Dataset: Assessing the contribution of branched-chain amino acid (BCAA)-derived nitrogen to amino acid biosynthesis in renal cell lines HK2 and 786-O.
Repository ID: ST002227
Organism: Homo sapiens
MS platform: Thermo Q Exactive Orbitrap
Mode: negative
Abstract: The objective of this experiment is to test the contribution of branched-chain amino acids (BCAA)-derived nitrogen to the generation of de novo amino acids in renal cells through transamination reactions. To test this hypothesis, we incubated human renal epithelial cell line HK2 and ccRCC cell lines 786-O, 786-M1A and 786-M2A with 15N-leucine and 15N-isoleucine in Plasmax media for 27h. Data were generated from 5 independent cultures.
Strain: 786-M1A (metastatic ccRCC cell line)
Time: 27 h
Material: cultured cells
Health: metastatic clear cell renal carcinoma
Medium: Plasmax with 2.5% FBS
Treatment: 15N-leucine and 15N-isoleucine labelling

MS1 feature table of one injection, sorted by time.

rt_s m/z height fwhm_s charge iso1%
661 132.026 3.4e5 6 - -
661 132.045 2.7e5 14 - -
661 194.004 2.0e5 18 - -
661 306.992 1.6e5 19 - -
661 132.016 1.5e5 5 - -
661 223.028 9.8e4 41 - -
661 93.019 8.9e4 14 - -
661 166.022 8.2e4 64 - -
661 219.184 8.1e4 15 - -
661 133.036 6.9e4 15 - -
661 207.138 5.3e4 6 - -
661 261.149 5.0e4 9 - -
662 125.900 4.8e5 14 - -
662 76.970 3.0e5 18 - -
662 112.040 2.3e5 21 - -
662 212.834 2.2e5 74 - -
662 214.832 2.1e5 62 - -
662 190.017 1.3e5 14 - -
662 143.915 1.1e5 41 - -
662 213.016 7.5e4 11 - -
662 398.985 6.8e4 14 - -
662 243.098 5.8e4 11 - -
662 461.949 5.6e4 14 - -
662 219.207 5.1e4 18 - -
662 214.070 5.0e4 26 - -
663 154.947 7.6e5 5 - -
663 134.864 1.2e5 6 - -
663 259.976 1.1e5 16 - -
663 169.065 9.9e4 56 - -
663 94.977 6.7e4 32 - -
663 218.004 5.7e4 15 - -
663 122.024 5.2e4 21 - -
665 156.012 2.9e5 370 - -
665 94.993 1.2e5 10 - -
665 146.052 1.0e5 6 - -
665 348.053 1.0e5 9 - -
665 116.071 8.2e4 40 - -
665 315.080 6.8e4 6 - -
665 137.035 5.8e4 33 - -
666 336.898 5.1e4 11 - -
